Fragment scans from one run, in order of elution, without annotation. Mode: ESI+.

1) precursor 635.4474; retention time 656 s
mz,intensity
156.138,55
233.167,50
252.130,44
268.298,48
291.227,58
298.136,51
410.204,44
411.199,110
449.261,43
521.306,195
523.271,46
523.329,128
524.340,74
525.326,43
535.490,53
616.630,69
633.437,138
635.452,999

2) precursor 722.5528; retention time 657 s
mz,intensity
184.073,999
185.076,77
361.276,21
720.583,52
722.553,745

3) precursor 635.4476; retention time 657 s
mz,intensity
169.049,57
186.083,38
196.075,53
242.079,46
267.297,34
268.298,79
296.289,35
335.175,38
347.186,41
359.290,37
449.256,39
521.316,62
523.319,106
524.328,38
601.525,36
633.430,249
633.549,52
635.446,999

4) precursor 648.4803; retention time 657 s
mz,intensity
177.089,457
190.124,260
193.118,207
245.115,150
262.251,632
263.255,263
264.268,999
280.258,157
282.277,347
283.280,212
286.141,587
304.151,411
337.234,370
338.229,143
378.225,489
379.230,147
406.224,277
648.476,442

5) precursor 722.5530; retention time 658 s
mz,intensity
184.073,999
185.076,95
720.586,30
722.552,799

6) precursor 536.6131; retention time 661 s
mz,intensity
150.100,55
281.296,49
282.283,142
283.286,69
284.330,97
291.140,43
534.597,193
536.615,999

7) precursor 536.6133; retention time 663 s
mz,intensity
198.134,59
205.154,59
256.266,121
282.273,131
285.340,48
300.310,49
311.287,39
323.224,55
347.169,54
491.200,47
534.597,153
536.613,999

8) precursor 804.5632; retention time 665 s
mz,intensity
86.098,68
124.996,89
146.983,580
164.996,82
184.073,999
185.073,94
361.276,90
603.545,97
621.496,91
623.499,141
624.503,89
625.518,510
626.525,83
746.479,56
747.488,168
747.530,62
749.515,330
760.563,63

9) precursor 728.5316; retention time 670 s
mz,intensity
146.983,100
164.009,35
184.074,999
237.075,47
239.090,134
257.107,30
258.101,39
337.271,88
339.285,81
340.295,39
391.276,30
523.467,43
542.488,31
545.470,77
585.524,112
586.526,34
669.448,95
725.527,31

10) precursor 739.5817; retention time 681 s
mz,intensity
125.003,42
146.980,72
184.073,999
185.077,297
186.080,66
280.151,72
306.134,32
308.149,310
309.152,39
361.271,30
537.520,39
599.508,28
681.477,55
681.519,31
683.489,34
735.559,44
736.578,69
737.481,88

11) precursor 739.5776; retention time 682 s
mz,intensity
87.101,35
125.002,39
146.982,48
184.074,999
185.077,234
186.078,64
251.090,24
262.144,42
279.264,23
280.152,21
308.149,207
309.151,40
324.153,26
326.161,45
681.487,103
682.497,25
683.511,26
736.574,50

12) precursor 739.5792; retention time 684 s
mz,intensity
146.985,24
174.130,22
184.073,999
185.075,172
186.076,103
251.088,52
272.128,23
279.275,23
290.139,50
306.130,47
308.149,232
308.188,22
309.152,57
681.465,25
683.495,61
735.578,28
736.568,34

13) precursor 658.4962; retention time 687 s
mz,intensity
179.070,40
225.077,145
227.071,41
228.109,43
237.148,37
265.118,40
322.126,66
324.347,48
333.165,49
383.339,58
434.251,79
435.230,39
493.414,40
544.363,236
546.376,139
601.458,48
656.484,318
658.499,999

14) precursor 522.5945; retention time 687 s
mz,intensity
179.098,48
184.074,175
189.071,58
243.140,68
250.248,54
256.259,74
268.294,185
270.306,55
507.411,50
522.599,999

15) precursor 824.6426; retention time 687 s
mz,intensity
98.982,40
184.072,999
185.076,142
185.131,41
186.078,39
298.139,34
389.218,44
477.307,38
573.486,44
697.483,84
756.558,118
757.544,72
761.536,36
763.560,38
821.605,54
822.562,40
822.630,97
824.651,218

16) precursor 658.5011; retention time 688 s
mz,intensity
181.089,36
193.084,34
197.086,50
225.073,127
226.080,40
256.201,48
282.139,69
293.153,40
311.235,33
315.200,41
417.298,60
432.239,49
434.259,122
544.361,206
545.352,41
546.375,294
656.490,431
658.501,999

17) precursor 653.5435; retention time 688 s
mz,intensity
163.116,59
168.102,74
190.115,87
192.140,112
193.086,143
220.095,248
225.078,121
236.131,215
246.107,69
262.109,457
263.112,140
264.122,999
265.127,130
280.116,85
282.135,192
285.292,64
432.227,67
544.362,288

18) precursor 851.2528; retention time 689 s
mz,intensity
167.057,189
184.075,999
185.077,216
297.091,129
299.062,247
301.065,135
355.071,663
356.066,159
357.069,165
359.031,182
371.097,468
373.101,131
429.086,120
430.085,137
445.116,196
723.491,170
782.567,211
848.654,125

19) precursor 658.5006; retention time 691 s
mz,intensity
119.088,37
207.072,39
227.087,61
228.097,22
261.186,22
269.100,22
282.129,27
322.127,31
416.248,29
435.273,25
435.316,31
544.358,50
546.384,218
547.379,45
656.484,112
656.547,27
656.677,24
658.501,999

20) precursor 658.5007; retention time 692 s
mz,intensity
133.084,24
149.061,21
235.173,22
239.056,20
267.087,41
282.135,23
316.217,24
392.245,20
434.254,132
435.248,59
469.326,20
546.374,338
547.379,83
549.329,28
655.508,21
656.483,33
656.628,27
658.501,999

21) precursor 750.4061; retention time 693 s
mz,intensity
146.983,34
164.007,40
184.074,554
185.076,70
186.074,31
361.277,34
385.271,48
389.307,23
566.556,30
688.509,23
705.477,26
706.497,21
709.379,999
710.387,477
711.379,609
712.383,190
748.536,67

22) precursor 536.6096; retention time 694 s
mz,intensity
81.069,66
137.058,112
167.057,105
249.105,63
262.252,123
266.026,76
281.055,70
281.298,110
282.279,190
283.016,56
283.289,58
299.068,101
299.333,69
300.061,113
326.976,56
362.997,60
534.577,84
536.612,999

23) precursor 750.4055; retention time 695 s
mz,intensity
184.073,377
185.074,34
282.280,21
385.267,20
584.559,26
688.504,27
695.451,20
707.504,21
709.379,999
710.382,415
711.380,491
712.383,164
713.383,28
748.528,61
748.586,31

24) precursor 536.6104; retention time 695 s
mz,intensity
167.051,47
209.084,39
223.062,49
223.087,56
262.254,130
263.256,48
282.235,42
282.280,91
285.340,40
299.060,145
300.055,45
305.131,42
312.367,43
327.961,50
349.197,62
368.172,44
492.543,44
536.609,999

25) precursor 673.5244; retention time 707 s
mz,intensity
175.149,91
177.088,999
184.072,339
193.117,245
265.177,471
266.185,145
337.237,775
338.235,173
339.235,103
425.327,166
426.318,86
497.378,250
653.511,82
656.484,95
670.509,170
670.544,149
671.529,118
671.596,118

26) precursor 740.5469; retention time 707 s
mz,intensity
127.146,52
184.073,999
185.077,87
186.079,70
276.194,67
308.149,49
344.242,64
361.273,74
378.277,47
396.259,65
401.242,50
494.390,54
601.508,47
603.538,180
604.530,54
681.486,74
736.584,65
737.628,47

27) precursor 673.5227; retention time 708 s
mz,intensity
173.037,58
177.088,999
178.077,67
184.074,287
184.098,98
193.121,203
210.160,72
264.269,59
265.184,232
337.234,564
339.224,87
340.231,129
425.315,61
497.386,178
654.509,65
669.531,61
670.521,165
671.523,201

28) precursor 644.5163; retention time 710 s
mz,intensity
177.087,999
178.087,56
193.116,435
194.130,93
206.160,61
235.158,50
280.272,52
337.233,747
351.247,65
353.266,106
354.263,59
355.239,51
441.278,81
497.379,257
498.404,74
499.377,142
641.418,54

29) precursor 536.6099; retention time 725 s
mz,intensity
147.124,84
180.109,43
191.069,81
225.118,43
277.133,49
281.293,45
282.278,336
283.253,47
284.287,64
284.331,94
300.301,65
444.375,43
515.261,56
534.374,65
534.612,137
536.609,999

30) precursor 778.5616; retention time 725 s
mz,intensity
146.982,644
164.010,165
164.991,142
184.074,999
185.074,109
389.306,132
575.503,169
576.498,126
577.514,173
597.488,546
598.485,275
599.497,609
613.556,105
721.478,579
722.485,151
723.487,575
776.553,190
778.561,219

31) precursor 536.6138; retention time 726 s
mz,intensity
157.098,46
181.101,45
183.106,42
185.128,45
255.155,40
282.279,162
299.302,55
310.310,52
323.276,43
523.399,36
536.609,999

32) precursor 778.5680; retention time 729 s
mz,intensity
146.982,767
164.992,137
184.073,999
185.078,140
387.290,148
389.305,235
418.305,149
575.494,231
577.520,178
597.482,570
598.484,246
599.502,468
721.477,553
722.480,248
723.493,615
775.535,228
776.537,186
776.569,188

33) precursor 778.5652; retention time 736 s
mz,intensity
86.099,96
120.966,146
146.982,999
164.011,122
184.073,787
575.508,389
577.520,165
597.485,478
598.493,166
599.507,349
721.477,421
722.481,192
723.491,297
733.506,124
734.509,102
775.539,205
776.545,225
778.560,157

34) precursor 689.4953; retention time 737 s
mz,intensity
133.099,92
164.069,76
184.082,71
239.054,69
240.071,67
297.130,55
318.231,73
350.324,69
353.199,70
392.192,85
465.245,119
549.495,92
577.373,252
578.359,127
579.382,67
650.512,63
689.490,999

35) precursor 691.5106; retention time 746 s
mz,intensity
184.071,48
224.057,30
241.070,30
256.990,30
336.143,31
356.135,24
463.186,22
466.254,27
467.277,35
525.847,30
577.374,76
578.385,50
579.387,201
580.393,23
623.610,27
675.646,22
689.495,328
691.512,999

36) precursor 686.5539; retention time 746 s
mz,intensity
151.073,113
169.048,66
197.084,350
203.032,69
221.041,440
221.079,74
223.056,237
239.056,310
241.070,999
242.088,112
243.073,75
295.115,127
297.126,221
298.142,82
311.142,85
315.145,104
317.205,145
577.377,147

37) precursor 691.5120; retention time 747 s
mz,intensity
135.114,13
181.086,11
184.070,30
196.065,12
241.070,28
243.134,15
245.081,13
316.146,19
465.236,13
467.257,24
533.127,11
577.362,70
578.376,16
579.391,110
580.379,31
635.447,12
689.490,157
691.510,999

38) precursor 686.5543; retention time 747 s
mz,intensity
150.063,56
167.069,71
169.048,237
193.048,56
195.067,127
195.090,59
197.080,77
221.045,179
223.062,161
239.054,124
241.072,999
242.073,95
259.087,86
297.137,123
315.146,111
577.361,96
579.379,59
684.520,59

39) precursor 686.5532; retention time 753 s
mz,intensity
146.986,106
169.048,186
177.054,73
195.063,148
197.089,92
221.046,312
222.048,72
223.056,215
241.070,999
242.072,275
257.061,66
295.117,120
297.127,113
313.130,83
318.212,69
465.245,90
560.502,113
577.367,125

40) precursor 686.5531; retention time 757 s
mz,intensity
169.046,221
197.079,345
213.077,121
221.046,456
223.057,395
239.054,771
240.056,160
241.072,999
242.073,269
257.063,253
259.081,199
295.119,359
297.151,132
465.240,212
577.374,354
579.390,145
683.539,155
683.645,256

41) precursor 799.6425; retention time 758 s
mz,intensity
125.003,29
146.984,65
177.001,25
184.073,999
185.075,108
186.077,57
591.567,33
736.530,25
737.544,70
738.550,35
758.534,39
759.521,36
795.606,46
796.532,115
796.617,83
797.531,70
797.609,57
799.646,37

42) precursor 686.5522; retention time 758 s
mz,intensity
150.062,183
169.047,318
171.056,161
179.027,178
195.065,361
205.122,196
221.047,468
239.055,999
240.052,353
241.072,550
295.117,487
313.126,185
315.136,176
317.208,449
477.310,155
577.369,759
603.459,159
684.540,197

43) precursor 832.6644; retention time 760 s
mz,intensity
146.982,223
184.072,330
203.175,88
320.757,104
542.890,85
560.515,71
626.544,111
629.550,85
633.939,101
642.574,79
651.530,179
652.598,75
653.569,153
768.481,88
770.552,75
775.524,167
776.589,189
832.664,999

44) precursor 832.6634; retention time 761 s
mz,intensity
184.073,227
239.089,71
261.131,66
355.087,86
361.273,93
362.286,82
649.518,60
650.533,84
653.542,93
698.592,61
709.502,72
735.480,59
768.591,121
775.528,297
776.590,76
830.436,60
830.625,109
832.663,999

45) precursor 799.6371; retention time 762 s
mz,intensity
146.983,46
164.009,58
167.982,26
184.074,999
185.075,45
385.276,29
590.545,32
591.560,44
655.564,28
737.539,63
738.547,43
757.522,33
784.598,33
795.612,42
796.525,94
796.609,60
797.534,108
797.613,96

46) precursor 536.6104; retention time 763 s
mz,intensity
111.118,60
137.092,62
252.268,90
262.256,96
264.269,708
265.274,88
277.143,66
282.278,515
283.288,46
310.304,52
323.135,49
417.288,52
430.986,47
447.224,74
498.277,52
534.273,47
534.604,74
536.611,999

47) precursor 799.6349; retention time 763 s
mz,intensity
146.981,83
164.018,49
184.073,999
185.080,125
188.197,24
195.003,47
613.559,28
735.623,25
736.522,24
737.565,52
738.529,48
759.530,32
782.563,29
795.612,41
796.525,60
796.609,148
797.514,58
797.618,81

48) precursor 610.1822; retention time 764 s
mz,intensity
149.044,253
167.055,367
221.084,179
239.094,879
240.096,307
267.000,263
281.051,145
285.011,381
286.014,150
287.006,203
299.062,565
326.961,173
344.976,202
355.070,999
356.067,502
357.065,333
418.995,224
420.995,139

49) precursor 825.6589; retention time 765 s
mz,intensity
184.074,999
185.074,81
275.130,53
464.423,58
551.502,59
645.490,50
683.492,53
697.486,62
756.547,155
763.560,90
764.558,50
764.747,52
765.640,53
821.633,62
822.641,82
823.568,114
823.649,96
825.648,76

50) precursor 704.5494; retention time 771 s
mz,intensity
184.073,999
185.074,62
190.124,77
281.249,62
286.140,100
304.154,137
322.167,174
335.222,80
337.272,96
338.280,105
339.290,445
340.287,65
350.153,64
364.262,114
434.294,154
462.281,90
501.988,67
704.552,86

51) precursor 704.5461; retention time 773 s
mz,intensity
124.999,54
184.074,999
185.081,38
245.122,40
266.296,43
286.148,67
304.154,78
322.171,107
337.273,98
338.281,42
339.286,281
350.157,98
434.291,184
435.285,38
462.294,111
593.424,42
701.489,42
704.542,78

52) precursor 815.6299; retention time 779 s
mz,intensity
146.981,145
184.074,999
185.079,79
614.571,25
628.513,28
635.534,23
746.501,25
752.532,51
753.529,54
754.548,46
755.516,47
756.513,32
757.526,42
758.537,39
759.532,80
811.606,81
812.614,140
813.594,67

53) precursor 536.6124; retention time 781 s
mz,intensity
205.083,58
231.131,77
239.161,64
253.269,62
264.263,81
268.299,56
279.160,50
282.281,417
284.330,118
286.318,76
299.303,105
361.173,104
463.328,102
534.279,81
534.612,57
536.616,999

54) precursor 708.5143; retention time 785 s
mz,intensity
125.000,48
184.073,999
185.078,166
186.081,23
275.151,21
495.261,30
496.284,22
551.333,126
552.339,40
553.334,24
607.394,116
607.454,22
608.389,56
663.460,89
664.453,40
706.538,32
708.514,23

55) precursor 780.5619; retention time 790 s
mz,intensity
146.982,291
184.073,999
337.273,89
361.273,289
362.278,77
387.291,180
388.289,69
389.306,131
392.291,54
575.507,63
577.517,91
597.485,122
599.499,155
639.572,68
721.475,104
722.483,51
723.494,181
780.552,141

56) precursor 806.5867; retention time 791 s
mz,intensity
146.982,475
184.072,999
185.078,86
361.275,303
362.276,93
387.283,69
446.339,134
601.521,73
603.530,91
605.545,65
623.497,94
625.517,326
626.521,92
627.531,210
747.491,84
749.507,271
750.514,82
751.523,135

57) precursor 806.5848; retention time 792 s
mz,intensity
146.982,524
184.073,999
185.077,98
361.272,464
362.273,70
446.334,86
601.519,66
603.532,158
623.497,162
624.502,77
625.513,372
626.519,106
627.531,250
747.495,242
748.505,106
749.506,477
750.514,215
751.527,231

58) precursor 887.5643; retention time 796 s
mz,intensity
121.100,51
184.075,310
185.077,37
203.177,118
283.018,996
284.025,42
285.021,48
339.285,64
341.305,390
603.529,143
605.541,42
625.518,129
626.522,113
627.534,999
628.541,293
629.548,183
630.552,74
885.547,267

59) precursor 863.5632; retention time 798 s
mz,intensity
184.073,315
185.074,87
263.235,63
265.256,44
283.021,225
315.290,35
335.224,47
599.494,44
600.508,38
601.520,109
602.525,79
603.533,999
604.541,270
605.540,64
793.515,35
795.618,47
796.521,35
797.511,38

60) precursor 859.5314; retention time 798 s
mz,intensity
163.148,112
184.074,576
186.081,100
193.193,84
197.096,104
263.239,87
283.022,919
284.020,103
339.290,126
577.514,315
578.536,228
579.542,87
599.498,175
599.548,84
601.519,390
603.533,999
736.050,84
859.534,205

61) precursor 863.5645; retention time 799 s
mz,intensity
184.074,339
247.243,84
283.020,67
342.303,50
479.331,65
562.513,47
567.181,47
589.294,51
591.519,47
599.510,61
600.510,45
601.511,104
602.523,48
603.533,999
604.537,518
605.535,174
745.779,44
859.530,43

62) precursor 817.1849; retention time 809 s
mz,intensity
184.071,999
229.155,130
402.094,101
666.355,90
707.698,119
716.521,93
751.832,111
762.964,92
772.430,103
793.452,121
799.484,112
813.640,96
813.685,222
814.590,108
814.631,105
814.689,545
815.631,148
817.174,441

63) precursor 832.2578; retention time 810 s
mz,intensity
129.100,235
203.102,999
204.105,135
228.166,128
242.148,112
331.198,360
430.263,267
431.263,173
558.324,328
671.403,270
672.420,130
747.560,137
767.805,174
784.529,119
799.462,250
800.487,206
809.846,141
832.260,490

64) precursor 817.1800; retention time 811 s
mz,intensity
86.094,149
184.073,999
184.153,77
185.076,297
245.130,144
475.254,77
603.527,87
656.726,72
685.938,82
718.613,75
731.187,76
762.421,90
812.679,157
813.681,324
814.481,138
814.692,120
815.637,113
817.177,215

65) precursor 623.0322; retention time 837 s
mz,intensity
123.013,103
247.904,107
269.943,138
269.995,111
289.938,172
290.937,105
373.968,177
393.978,185
415.973,119
455.985,172
475.993,158
477.987,279
493.991,103
540.004,999
541.003,161
558.015,269
559.029,103
623.029,910

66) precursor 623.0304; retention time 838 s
mz,intensity
290.929,61
307.948,65
310.793,61
329.962,56
336.950,57
351.958,77
393.968,73
415.971,102
455.981,179
457.969,161
475.997,261
477.981,200
478.985,109
494.018,58
540.005,682
541.007,110
558.013,211
623.031,999

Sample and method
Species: Homo sapiens
MS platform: maXis
Run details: method: Bruker maXis Impact II, C18 reversed-phase LC-MS/MS; extract: ethyl acetate and methanol; clinical group: cystic fibrosis; material: sputum
Dataset: Longitudinal CF Sputum Samples
Repository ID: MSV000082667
